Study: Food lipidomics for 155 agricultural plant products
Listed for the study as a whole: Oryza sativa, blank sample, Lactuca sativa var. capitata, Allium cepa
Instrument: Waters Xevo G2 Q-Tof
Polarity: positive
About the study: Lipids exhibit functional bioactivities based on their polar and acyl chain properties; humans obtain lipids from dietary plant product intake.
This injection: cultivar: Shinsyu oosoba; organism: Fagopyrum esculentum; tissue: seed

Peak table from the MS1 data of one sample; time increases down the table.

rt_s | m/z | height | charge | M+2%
857 | 213.1118 | 1.2e3 | - | -
857 | 237.1463 | 6.8e2 | - | -
857 | 220.1468 | 6.8e2 | - | -
857 | 165.0912 | 6.6e2 | - | -
857 | 115.0726 | 8.1e2 | - | -
857 | 283.1556 | 6.7e2 | - | -
858 | 149.9322 | 1.8e3 | - | -
858 | 187.0979 | 9.0e2 | - | -
858 | 197.1553 | 8.7e2 | - | -
858 | 251.1289 | 7.8e2 | - | -
858 | 304.1769 | 6.4e2 | - | -
858 | 229.1451 | 1.2e3 | - | -
858 | 269.2452 | 9.2e2 | - | -
858 | 169.1219 | 7.5e2 | - | -
858 | 251.1657 | 6.7e2 | - | -
858 | 183.1397 | 6.6e2 | - | -
859 | 171.1500 | 1.2e3 | - | -
859 | 239.1305 | 8.4e2 | - | -
859 | 151.0750 | 6.8e2 | - | -
859 | 137.0979 | 6.2e2 | - | -
859 | 209.1188 | 1.1e3 | - | -
859 | 225.1135 | 9.1e2 | - | -
859 | 229.1087 | 6.2e2 | - | -
859 | 111.0833 | 6.0e2 | - | -
859 | 170.1290 | 1.8e3 | - | -
859 | 274.1685 | 8.4e2 | - | -
859 | 131.0712 | 1.2e3 | - | -
859 | 269.1385 | 9.9e2 | - | -
859 | 391.2702 | 6.9e2 | - | -
860 | 285.1675 | 8.7e2 | - | -
860 | 151.0961 | 7.4e2 | - | -
860 | 228.1265 | 6.7e2 | - | -
860 | 279.1569 | 1.2e3 | - | -
860 | 190.9578 | 1.4e3 | - | -
860 | 246.1721 | 9.8e2 | - | -
860 | 244.1561 | 9.4e2 | - | -
860 | 235.1256 | 9.0e2 | - | -
861 | 267.1216 | 9.3e2 | - | -
861 | 288.1813 | 9.2e2 | - | -
861 | 276.1433 | 7.6e2 | - | -
861 | 235.1353 | 7.3e2 | - | -
861 | 241.1460 | 1.0e3 | - | -
861 | 267.1580 | 9.4e2 | - | -
861 | 167.1085 | 1.3e3 | - | -
861 | 256.1595 | 6.8e2 | - | -
861 | 113.0620 | 6.8e2 | - | -
861 | 246.1315 | 6.3e2 | - | -
861 | 262.1618 | 1.0e3 | - | -
861 | 253.1846 | 8.9e2 | - | -
861 | 227.2042 | 7.1e2 | - | -
861 | 149.0231 | 6.8e2 | - | -
861 | 255.1238 | 6.5e2 | - | -
861 | 223.1358 | 6.1e2 | - | -
862 | 201.1102 | 9.5e2 | - | -
862 | 269.1375 | 8.9e2 | 1 | -
862 | 232.1543 | 7.9e2 | - | -
862 | 143.0738 | 6.1e2 | - | -
862 | 205.0785 | 8.8e2 | - | -
862 | 187.1334 | 8.0e2 | - | -
862 | 318.1945 | 6.3e2 | - | -
862 | 269.1768 | 6.0e2 | - | -
862 | 269.1704 | 1.2e3 | - | -
862 | 181.1223 | 9.7e2 | - | -
862 | 197.1568 | 8.6e2 | - | -
862 | 139.0470 | 7.8e2 | - | -
862 | 243.1624 | 6.7e2 | - | -
862 | 269.2466 | 9.3e2 | - | -
862 | 251.1265 | 7.3e2 | - | -
862 | 195.1178 | 6.0e2 | - | -
863 | 271.1571 | 6.1e2 | - | -
863 | 157.0834 | 1.4e3 | - | -
863 | 239.1277 | 1.0e3 | - | -
863 | 304.1753 | 7.0e2 | - | -
863 | 119.0906 | 1.0e3 | - | -
863 | 114.0891 | 6.0e2 | - | -
863 | 171.1481 | 9.4e2 | - | -
864 | 241.1420 | 9.5e2 | - | -
864 | 293.1723 | 9.3e2 | - | -
864 | 209.1175 | 1.1e3 | - | -
864 | 283.1566 | 7.6e2 | - | -
864 | 229.1031 | 7.5e2 | - | -
864 | 171.1047 | 9.5e2 | - | -
864 | 199.1375 | 5.9e2 | - | -
865 | 225.1095 | 1.2e3 | - | -
865 | 318.1847 | 8.1e2 | - | -
865 | 193.1255 | 1.1e3 | - | -
865 | 271.1891 | 5.9e2 | - | -
865 | 171.1523 | 1.0e3 | - | -
865 | 318.1894 | 1.0e3 | - | -
865 | 179.1089 | 8.0e2 | - | -
865 | 199.0979 | 6.9e2 | - | -
866 | 201.1111 | 1.2e3 | - | -
866 | 169.1273 | 6.5e2 | - | -
866 | 181.1271 | 8.6e2 | - | -
866 | 237.1907 | 7.0e2 | - | -
866 | 251.1822 | 9.5e2 | - | -
866 | 269.1770 | 8.2e2 | - | -
867 | 187.0977 | 8.1e2 | - | -
867 | 239.1323 | 7.3e2 | - | -
867 | 105.9538 | 7.4e2 | - | -
867 | 260.1499 | 1.6e3 | - | -
867 | 201.1154 | 9.6e2 | - | -
867 | 288.1760 | 9.9e2 | - | -
867 | 214.1155 | 7.5e2 | - | -
867 | 251.1927 | 7.1e2 | - | -
868 | 246.1668 | 9.1e2 | - | -
868 | 229.1078 | 6.5e2 | - | -
868 | 276.1870 | 6.0e2 | - | -
868 | 195.1020 | 6.8e2 | - | -
869 | 115.0752 | 8.3e2 | - | -
869 | 260.1542 | 8.0e2 | - | -
